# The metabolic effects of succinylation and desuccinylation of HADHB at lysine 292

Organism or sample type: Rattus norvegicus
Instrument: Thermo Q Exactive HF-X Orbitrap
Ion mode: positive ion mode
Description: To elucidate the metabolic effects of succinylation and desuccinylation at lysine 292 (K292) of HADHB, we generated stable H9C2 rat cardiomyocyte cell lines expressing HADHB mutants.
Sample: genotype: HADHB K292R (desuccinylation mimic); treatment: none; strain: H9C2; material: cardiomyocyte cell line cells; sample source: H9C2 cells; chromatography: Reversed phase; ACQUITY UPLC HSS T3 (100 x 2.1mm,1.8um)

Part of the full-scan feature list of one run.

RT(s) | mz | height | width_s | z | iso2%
413 | 433.1776 | 2.4e6 | 4 | - | -
413 | 102.0916 | 2.3e6 | 10 | - | -
413 | 765.5571 | 2.0e6 | 6 | - | -
413 | 818.5982 | 1.9e6 | 5 | - | -
413 | 201.1635 | 1.7e6 | 3 | - | -
413 | 101.0712 | 1.6e6 | 7 | - | -
413 | 76.0399 | 1.5e6 | 4 | - | -
413 | 820.5881 | 1.4e6 | 5 | - | -
413 | 120.1020 | 1.4e6 | 7 | - | -
413 | 87.0621 | 1.2e6 | 4 | - | -
414 | 754.5342 | 8.9e6 | 13 | 1 | -
414 | 834.5949 | 8.2e6 | 15 | - | -
414 | 721.5585 | 5.4e6 | 34 | - | -
414 | 735.5676 | 4.4e6 | 10 | - | -
414 | 726.5376 | 3.7e6 | 10 | - | -
414 | 295.2270 | 3.5e6 | 6 | - | -
414 | 204.1392 | 3.1e6 | 4 | - | -
414 | 302.2156 | 3.1e6 | 8 | - | -
414 | 136.0620 | 2.8e6 | 13 | - | -
414 | 715.5736 | 1.7e6 | 3 | - | -
414 | 209.1539 | 1.6e6 | 3 | - | -
414 | 78.5028 | 1.6e6 | 11 | - | -
414 | 78.3975 | 1.1e6 | 8 | - | -
414 | 115.0869 | 9.3e5 | 4 | - | -
414 | 294.2064 | 6.9e6 | 4 | - | -
414 | 772.5869 | 3.3e6 | 23 | 1 | -
414 | 161.0958 | 3.1e6 | 3 | - | -
414 | 258.2427 | 2.5e6 | 4 | - | -
414 | 545.3438 | 2.4e6 | 4 | - | -
414 | 731.6093 | 2.0e6 | 9 | - | -
414 | 84.3954 | 1.4e6 | 10 | - | -
414 | 84.3979 | 1.2e6 | 4 | - | -
415 | 530.3223 | 4.9e6 | 7 | 1 | -
415 | 794.5674 | 4.3e6 | 7 | 1 | -
415 | 130.5854 | 2.9e6 | 5 | - | -
415 | 414.3586 | 2.8e6 | 5 | - | -
415 | 844.6745 | 2.4e6 | 4 | - | -
415 | 797.5899 | 2.3e6 | 4 | - | -
415 | 277.1794 | 1.9e6 | 3 | - | -
415 | 130.5913 | 1.8e6 | 6 | - | -
415 | 677.5515 | 1.6e6 | 4 | - | -
415 | 189.6380 | 1.3e6 | 5 | - | -
416 | 454.3391 | 8.8e6 | 5 | 1 | -
416 | 312.3265 | 7.3e6 | 8 | - | -
416 | 542.3887 | 4.3e6 | 4 | - | -
416 | 239.1063 | 2.4e6 | 10 | - | -
417 | 391.2854 | 7.2e6 | 13 | - | -
417 | 637.3897 | 7.0e6 | 3 | - | -
417 | 163.0751 | 3.3e6 | 5 | - | -
417 | 621.4151 | 8.7e6 | 4 | - | -
417 | 272.2583 | 7.2e6 | 3 | - | -
417 | 143.1057 | 3.2e6 | 6 | - | -
418 | 121.0985 | 9.5e6 | 6 | - | -
418 | 132.0993 | 6.1e6 | 6 | - | -
418 | 313.2347 | 5.0e6 | 7 | - | -
418 | 327.2016 | 4.1e6 | 6 | - | -
418 | 132.1049 | 4.0e6 | 6 | - | -
418 | 121.3488 | 3.4e6 | 5 | - | -
418 | 132.3504 | 2.6e6 | 3 | - | -
419 | 99.0845 | 5.1e6 | 7 | - | -
419 | 121.3439 | 4.2e6 | 6 | - | -
419 | 425.3674 | 3.3e6 | 9 | - | -
419 | 94.8245 | 2.9e6 | 4 | - | -
419 | 105.8306 | 2.9e6 | 4 | - | -
419 | 132.3553 | 2.2e6 | 3 | - | -
420 | 99.0808 | 7.2e6 | 6 | - | -
420 | 110.3378 | 4.6e6 | 6 | - | -
420 | 239.1490 | 8.0e6 | 7 | - | -
420 | 110.3421 | 3.5e6 | 7 | - | -
421 | 469.3944 | 5.5e6 | 6 | - | -
421 | 133.0859 | 3.1e6 | 4 | - | -
421 | 470.3663 | 2.7e6 | 7 | - | -
421 | 105.0425 | 2.2e6 | 10 | - | -
422 | 357.2606 | 8.9e6 | 10 | - | -
422 | 447.3214 | 8.7e6 | 10 | - | -
422 | 510.3540 | 7.4e6 | 5 | - | -
422 | 717.5815 | 4.9e6 | 12 | - | -
422 | 199.0014 | 2.2e6 | 12 | - | -
422 | 78.2850 | 1.8e6 | 7 | - | -
422 | 731.5453 | 9.4e6 | 8 | - | -
422 | 149.0232 | 9.2e6 | 4 | - | -
422 | 725.5295 | 6.5e6 | 10 | - | -
422 | 326.3775 | 2.6e6 | 6 | - | -
422 | 707.5961 | 2.4e6 | 7 | - | -
422 | 190.0498 | 2.1e6 | 4 | - | -
422 | 81.3961 | 2.0e6 | 10 | - | -
423 | 716.5665 | 6.7e6 | 11 | - | -
423 | 781.5488 | 6.7e6 | 9 | - | -
423 | 770.5740 | 4.5e6 | 9 | - | -
423 | 678.5090 | 4.4e6 | 9 | - | -
423 | 693.5239 | 2.4e6 | 7 | - | -
423 | 239.1057 | 2.2e6 | 4 | - | -
423 | 100.8417 | 1.9e6 | 7 | - | -
423 | 330.3376 | 1.8e6 | 7 | - | -
423 | 86.9505 | 1.8e6 | 9 | - | -
423 | 78.5028 | 1.6e6 | 8 | - | -
423 | 373.2357 | 1.5e6 | 5 | - | -
424 | 280.2487 | 9.4e6 | 5 | 1 | -
424 | 342.3368 | 5.9e6 | 24 | - | -
424 | 721.5574 | 5.7e6 | 9 | - | -
424 | 735.5669 | 4.7e6 | 7 | - | -
424 | 790.5777 | 4.6e6 | 14 | 1 | -
424 | 832.5789 | 4.4e6 | 7 | 1 | -
424 | 772.5888 | 4.3e6 | 10 | 1 | -
424 | 86.0968 | 4.3e6 | 5 | - | -
424 | 794.5755 | 3.1e6 | 9 | - | -
424 | 890.6803 | 2.9e6 | 5 | - | -
424 | 796.5874 | 2.7e6 | 7 | - | -
424 | 260.2374 | 2.3e6 | 5 | - | -
424 | 84.2836 | 2.2e6 | 8 | - | -
424 | 454.3392 | 1.9e6 | 5 | - | -
424 | 147.1206 | 1.9e6 | 30 | - | -
424 | 81.5047 | 1.9e6 | 8 | - | -
424 | 742.5758 | 1.9e6 | 9 | - | -
424 | 340.3207 | 1.5e6 | 10 | - | -
425 | 675.6721 | 4.9e6 | 5 | 1 | -
425 | 793.5948 | 4.2e6 | 8 | - | -
425 | 708.5465 | 4.2e6 | 10 | - | -
425 | 768.5910 | 4.2e6 | 6 | - | -
425 | 835.6029 | 3.2e6 | 9 | - | -
425 | 101.0714 | 2.7e6 | 14 | - | -
425 | 558.4326 | 2.5e6 | 3 | - | -
425 | 87.0446 | 2.3e6 | 30 | - | -
425 | 128.1433 | 1.9e6 | 5 | - | -
425 | 129.1387 | 1.5e6 | 59 | - | -
425 | 81.5073 | 1.2e6 | 8 | - | -
425 | 88.0763 | 1.1e6 | 9 | - | -
425 | 786.5943 | 5.3e6 | 9 | - | -
425 | 771.5727 | 2.9e6 | 7 | - | -
425 | 811.6034 | 2.9e6 | 7 | - | -
425 | 284.2953 | 2.9e6 | 6 | - | -
425 | 728.5177 | 2.3e6 | 10 | - | -
425 | 731.6093 | 2.0e6 | 7 | - | -
425 | 663.4527 | 1.9e6 | 9 | - | -
425 | 527.4042 | 1.9e6 | 7 | - | -
425 | 777.5663 | 1.7e6 | 6 | - | -
425 | 84.3954 | 1.3e6 | 7 | - | -
425 | 87.0620 | 1.0e6 | 8 | - | -
425 | 183.1422 | 8.2e5 | 4 | - | -
426 | 804.5508 | 3.5e6 | 9 | 1 | -
426 | 894.6313 | 2.3e6 | 3 | - | -
426 | 670.5444 | 2.0e6 | 7 | - | -
426 | 846.6545 | 1.9e6 | 7 | - | -
426 | 112.8959 | 1.0e6 | 8 | - | -
427 | 850.6096 | 5.4e6 | 4 | - | -
427 | 844.6753 | 5.2e6 | 14 | 1 | -
427 | 102.0916 | 2.5e6 | 21 | - | -
427 | 765.5571 | 2.5e6 | 8 | - | -
427 | 373.2969 | 1.7e6 | 8 | - | -
427 | 417.3771 | 1.6e6 | 12 | - | -
428 | 755.5377 | 3.2e6 | 12 | - | -
428 | 526.3979 | 1.4e6 | 3 | - | -
428 | 783.4888 | 1.0e6 | 4 | - | -
428 | 221.1859 | 1.0e6 | 5 | - | -
428 | 368.3525 | 9.3e5 | 5 | - | -
428 | 314.3041 | 7.4e5 | 7 | - | -
428 | 739.4563 | 2.9e6 | 5 | - | -
428 | 324.2172 | 1.9e6 | 3 | - | -
428 | 854.5774 | 1.5e6 | 5 | - | -
429 | 679.4584 | 7.9e6 | 5 | 1 | -
429 | 723.4842 | 3.9e6 | 3 | - | -
429 | 79.8353 | 1.3e6 | 5 | - | -
429 | 79.9902 | 1.0e6 | 12 | - | -
430 | 651.4111 | 7.4e6 | 5 | 1 | -
430 | 288.1742 | 2.3e6 | 3 | - | -
430 | 157.6152 | 1.1e6 | 5 | - | -
430 | 379.2766 | 7.2e5 | 10 | - | -
431 | 322.2954 | 8.8e6 | 4 | 1 | -
431 | 607.3808 | 8.6e6 | 5 | 1 | -
431 | 722.5071 | 6.2e6 | 5 | - | -
431 | 563.3538 | 5.0e6 | 5 | 1 | -
431 | 992.7458 | 3.8e6 | 7 | 1 | -
431 | 327.2498 | 3.7e6 | 3 | - | -
431 | 104.1151 | 2.1e6 | 27 | - | -
431 | 614.4808 | 1.6e6 | 3 | - | -
431 | 316.2302 | 1.4e6 | 8 | - | -
431 | 146.6089 | 1.4e6 | 5 | - | -
431 | 105.1045 | 1.1e6 | 29 | - | -
431 | 402.3945 | 1.0e6 | 9 | - | -
431 | 135.6033 | 9.0e5 | 3 | - | -
431 | 146.6161 | 8.9e5 | 3 | - | -
431 | 437.3499 | 8.5e5 | 5 | - | -
431 | 146.1106 | 7.7e5 | 17 | - | -
431 | 358.3682 | 8.4e6 | 14 | 1 | -
431 | 410.3464 | 7.4e6 | 7 | 1 | -
431 | 678.4731 | 7.2e6 | 4 | - | -
431 | 305.2677 | 5.4e6 | 4 | - | -
431 | 503.3528 | 5.2e6 | 5 | - | -
431 | 366.3189 | 3.5e6 | 5 | - | -
431 | 459.3281 | 2.9e6 | 5 | - | -
431 | 349.2947 | 1.9e6 | 5 | - | -
431 | 415.3034 | 1.8e6 | 5 | - | -
431 | 104.0984 | 1.7e6 | 11 | - | -
431 | 849.6243 | 1.2e6 | 11 | 1 | -
431 | 570.4595 | 1.2e6 | 3 | - | -
431 | 639.4069 | 1.1e6 | 3 | - | -
431 | 157.6224 | 8.7e5 | 5 | - | -
432 | 590.4291 | 7.1e6 | 5 | - | -
432 | 546.3979 | 4.5e6 | 5 | - | -
432 | 524.3684 | 3.3e6 | 7 | - | -
432 | 502.3722 | 2.3e6 | 5 | - | -
432 | 458.3473 | 8.2e5 | 4 | - | -
433 | 502.3179 | 8.8e6 | 4 | 1 | -
433 | 904.6988 | 5.8e6 | 9 | - | -
433 | 953.6751 | 1.9e6 | 10 | 1 | -
433 | 507.2738 | 1.8e6 | 4 | - | -
433 | 969.6496 | 8.7e5 | 5 | - | -
434 | 588.3865 | 4.5e6 | 4 | 1 | -
434 | 530.3496 | 3.2e6 | 4 | - | -
434 | 523.2463 | 2.2e6 | 4 | - | -
434 | 637.3896 | 1.1e6 | 10 | - | -
434 | 888.6435 | 1.0e6 | 5 | - | -
434 | 551.3468 | 1.2e6 | 4 | - | -
434 | 578.3958 | 1.1e6 | 6 | - | -
435 | 336.3111 | 7.6e6 | 9 | 1 | -
435 | 905.6940 | 3.2e6 | 8 | 1 | -
435 | 766.5793 | 3.0e6 | 9 | - | -
435 | 200.9964 | 9.2e5 | 7 | - | -
435 | 526.3915 | 8.3e5 | 4 | - | -
435 | 535.3727 | 7.8e5 | 6 | - | -
435 | 419.2610 | 7.8e5 | 4 | - | -
436 | 284.2958 | 2.1e6 | 5 | - | -
436 | 635.4331 | 1.2e6 | 5 | - | -
436 | 726.5585 | 8.2e5 | 7 | - | -
437 | 160.1332 | 1.7e6 | 32 | - | -
437 | 482.3689 | 1.4e6 | 5 | - | -
437 | 860.6722 | 1.4e6 | 8 | 1 | -
437 | 678.5040 | 1.2e6 | 9 | - | -
438 | 952.6796 | 1.6e6 | 3 | - | -
438 | 438.3435 | 1.2e6 | 4 | - | -
438 | 368.3526 | 9.8e5 | 9 | - | -
438 | 864.6282 | 6.6e6 | 5 | 1 | 17
438 | 908.6542 | 3.2e6 | 5 | 1 | 30
438 | 834.6066 | 1.7e6 | 5 | - | -
438 | 731.5457 | 1.7e6 | 8 | - | -
438 | 431.3924 | 1.5e6 | 13 | - | -
438 | 104.1173 | 1.5e6 | 9 | - | -
439 | 482.3244 | 2.1e6 | 9 | - | -
439 | 869.5749 | 7.8e5 | 3 | - | -
440 | 97.0763 | 7.5e6 | 4 | 1 | -
440 | 163.0975 | 6.9e6 | 5 | - | -
440 | 101.0714 | 6.8e6 | 3 | - | -
440 | 88.0763 | 5.9e6 | 4 | - | -
440 | 98.0716 | 4.7e6 | 3 | - | -
440 | 114.0664 | 4.0e6 | 3 | - | -
440 | 137.0460 | 2.9e6 | 5 | - | -
440 | 150.1028 | 2.5e6 | 4 | - | -
440 | 797.5059 | 2.5e6 | 5 | 1 | -
440 | 110.0714 | 1.8e6 | 3 | - | -
440 | 428.3738 | 1.7e6 | 8 | - | -
440 | 112.0871 | 1.6e6 | 4 | - | -
440 | 825.5568 | 1.5e6 | 5 | - | -
440 | 138.1028 | 1.5e6 | 4 | - | -
440 | 115.0867 | 1.3e6 | 3 | - | -
440 | 841.5281 | 1.3e6 | 4 | - | -
440 | 126.1027 | 1.2e6 | 2 | - | -
440 | 109.0763 | 1.1e6 | 3 | - | -
440 | 99.0921 | 1.1e6 | 9 | - | -
440 | 136.0869 | 1.0e6 | 5 | - | -
440 | 86.2841 | 8.2e5 | 4 | - | -
440 | 103.0870 | 7.6e5 | 11 | - | -
440 | 268.1046 | 7.4e5 | 10 | - | -
441 | 753.4791 | 4.6e6 | 5 | - | -
441 | 781.5354 | 2.9e6 | 5 | - | -
441 | 738.5066 | 2.5e6 | 5 | 1 | 15
441 | 754.4731 | 1.8e6 | 4 | - | -
441 | 81.3926 | 1.8e6 | 5 | - | -
441 | 709.4487 | 9.0e6 | 5 | 1 | 15
441 | 76.5006 | 2.4e6 | 5 | - | -
441 | 76.5034 | 1.2e6 | 5 | - | -
441 | 76.6121 | 8.8e5 | 4 | - | -
441 | 702.5515 | 8.2e5 | 5 | - | -
441 | 172.1253 | 7.4e5 | 4 | - | -
442 | 86.0970 | 5.6e6 | 30 | 1 | -
442 | 672.5258 | 2.2e6 | 5 | - | -
442 | 161.1191 | 9.4e5 | 5 | - | -
442 | 366.3203 | 9.1e5 | 4 | - | -
443 | 628.5018 | 2.1e6 | 4 | 1 | -
443 | 583.4403 | 1.2e6 | 4 | - | -
443 | 104.0986 | 1.1e6 | 9 | - | -
444 | 380.3367 | 2.8e6 | 9 | - | -
444 | 139.1067 | 1.2e6 | 5 | - | -
444 | 704.5147 | 8.6e5 | 3 | - | -
444 | 150.1129 | 8.5e5 | 4 | - | -
444 | 451.3648 | 8.2e6 | 5 | 1 | -
444 | 539.4174 | 3.4e6 | 5 | - | -
444 | 584.4784 | 2.6e6 | 5 | 1 | -
444 | 526.4301 | 2.3e6 | 5 | 1 | -
444 | 570.4595 | 1.6e6 | 5 | 1 | -
444 | 128.1006 | 1.2e6 | 4 | - | -
444 | 128.1066 | 7.7e5 | 4 | - | -
444 | 139.1131 | 7.4e5 | 8 | - | -
445 | 489.3170 | 9.0e6 | 5 | 1 | 11
445 | 495.3876 | 7.2e6 | 4 | 1 | -
445 | 407.3380 | 5.2e6 | 5 | 1 | -
445 | 496.4211 | 5.0e6 | 4 | 1 | -
445 | 540.4515 | 4.4e6 | 4 | 1 | -
445 | 482.4025 | 2.5e6 | 5 | - | -
445 | 445.2884 | 1.8e6 | 5 | 1 | -
445 | 319.2846 | 1.8e6 | 5 | - | -
445 | 452.3969 | 1.7e6 | 5 | - | -
445 | 363.3093 | 1.5e6 | 6 | 1 | -
445 | 385.2934 | 1.4e6 | 5 | 1 | -
445 | 438.3777 | 1.0e6 | 5 | - | -
446 | 542.4215 | 2.1e6 | 6 | - | -
446 | 341.2649 | 1.9e6 | 5 | 1 | -
446 | 591.4088 | 1.3e6 | 5 | - | -
448 | 524.3697 | 1.9e6 | 16 | 1 | -
450 | 966.6927 | 1.4e6 | 5 | 1 | -
450 | 104.0991 | 9.8e5 | 26 | - | -
450 | 878.6346 | 6.2e6 | 7 | 1 | 14
450 | 922.6643 | 3.0e6 | 5 | 1 | -
450 | 899.5638 | 1.0e6 | 5 | 1 | -
450 | 883.5892 | 1.0e6 | 4 | 1 | -
451 | 839.5719 | 2.3e6 | 5 | 1 | -
451 | 855.5448 | 1.7e6 | 5 | 1 | -
451 | 256.2640 | 7.3e5 | 3 | - | -
452 | 795.5388 | 4.5e6 | 5 | - | -
452 | 811.5176 | 3.0e6 | 5 | 1 | 20
452 | 87.8413 | 7.8e5 | 4 | - | -
453 | 751.5174 | 8.1e6 | 4 | 1 | 10
453 | 767.4940 | 4.7e6 | 5 | - | -
453 | 82.9497 | 1.1e6 | 5 | - | -
453 | 769.4947 | 7.9e5 | 4 | - | -
453 | 723.4672 | 6.0e6 | 5 | 1 | 18
453 | 78.0578 | 1.6e6 | 4 | - | -
453 | 78.0608 | 7.3e5 | 4 | - | -
454 | 570.4593 | 7.7e6 | 7 | 1 | 6
454 | 124.0869 | 5.4e6 | 3 | - | -
454 | 679.4401 | 4.6e6 | 5 | 1 | 15
454 | 619.4407 | 3.5e6 | 6 | 1 | 8
454 | 575.4134 | 1.9e6 | 8 | 1 | -
454 | 686.5400 | 1.0e6 | 5 | 1 | -
455 | 526.4303 | 7.5e6 | 6 | 1 | -
455 | 482.4032 | 5.2e6 | 7 | 1 | -
455 | 438.3775 | 3.2e6 | 11 | 1 | -
455 | 635.4165 | 1.9e6 | 6 | 1 | -
455 | 591.3849 | 1.0e6 | 8 | 1 | -
456 | 531.3856 | 2.0e6 | 8 | 1 | -
456 | 394.3523 | 1.5e6 | 11 | 1 | -
456 | 503.3350 | 8.4e5 | 8 | - | -
456 | 547.3588 | 8.3e5 | 8 | 1 | -
456 | 487.3603 | 2.0e6 | 10 | 1 | -
457 | 282.2792 | 7.5e5 | 4 | - | -
458 | 693.4742 | 1.1e6 | 5 | 1 | -
459 | 605.4251 | 2.8e6 | 5 | - | -
459 | 443.3358 | 1.9e6 | 11 | - | -
459 | 399.3081 | 1.4e6 | 6 | 1 | -
459 | 377.3248 | 7.9e5 | 5 | 1 | -
460 | 473.3435 | 4.6e6 | 7 | 1 | 7
460 | 517.3689 | 4.4e6 | 6 | 1 | 6
460 | 561.3981 | 3.3e6 | 6 | - | -
460 | 429.3175 | 1.8e6 | 6 | 1 | -
461 | 333.2994 | 3.4e6 | 5 | 1 | -
461 | 355.2821 | 3.0e6 | 5 | 1 | -
461 | 445.4072 | 3.0e6 | 22 | 1 | 4
461 | 451.3640 | 9.3e5 | 5 | 1 | -
461 | 378.3576 | 7.5e5 | 5 | - | -
462 | 350.3274 | 2.2e6 | 5 | - | -
462 | 371.2546 | 9.8e5 | 4 | 1 | -
463 | 981.7064 | 7.4e5 | 5 | - | -
464 | 703.5766 | 6.2e6 | 19 | - | -
464 | 980.7153 | 1.4e6 | 6 | - | -
464 | 707.5480 | 1.2e6 | 38 | - | -
464 | 941.6346 | 7.4e5 | 5 | 1 | -
465 | 892.6523 | 6.6e6 | 5 | 1 | 15
465 | 83.0610 | 5.7e6 | 3 | - | -
465 | 936.6904 | 3.4e6 | 5 | 1 | 17
465 | 759.5777 | 2.6e6 | 30 | - | -
465 | 897.6115 | 1.6e6 | 5 | 1 | -
465 | 962.7344 | 1.3e6 | 10 | 1 | 26
465 | 913.5852 | 1.1e6 | 5 | 1 | 28
465 | 113.0712 | 9.5e5 | 3 | - | -
466 | 853.5853 | 3.3e6 | 5 | 1 | -
466 | 825.5307 | 3.3e6 | 5 | 1 | 21
466 | 869.5611 | 2.0e6 | 5 | 1 | 17
467 | 809.5563 | 5.3e6 | 4 | 1 | -
468 | 765.5338 | 7.3e6 | 5 | 1 | -
468 | 781.4996 | 4.0e6 | 5 | - | -
468 | 788.6144 | 8.1e5 | 5 | 1 | -
468 | 84.5068 | 7.6e5 | 5 | - | -
469 | 721.5066 | 7.9e6 | 5 | 1 | -
469 | 718.5516 | 2.6e6 | 5 | - | -
469 | 782.5128 | 1.2e6 | 5 | 1 | 22
469 | 672.5243 | 8.9e6 | 5 | 1 | 10
469 | 737.4854 | 3.5e6 | 7 | 1 | 18
469 | 677.4850 | 3.1e6 | 5 | 1 | -
470 | 693.4544 | 1.9e6 | 5 | 1 | 17
471 | 633.4520 | 7.5e5 | 11 | 1 | -
472 | 584.4755 | 2.4e6 | 8 | 1 | 6
472 | 628.5005 | 2.3e6 | 8 | 1 | 7
472 | 747.5651 | 1.4e6 | 6 | - | -
472 | 723.4609 | 8.2e5 | 6 | - | -
473 | 540.4479 | 2.5e6 | 8 | 1 | 4
473 | 452.3954 | 1.1e6 | 8 | 1 | -
474 | 457.3477 | 1.5e6 | 5 | 1 | -
474 | 663.4620 | 1.4e6 | 6 | 1 | -
474 | 589.4304 | 1.2e6 | 8 | 1 | -
475 | 545.4047 | 2.0e6 | 5 | 1 | -
477 | 501.3766 | 2.8e6 | 7 | 1 | 6
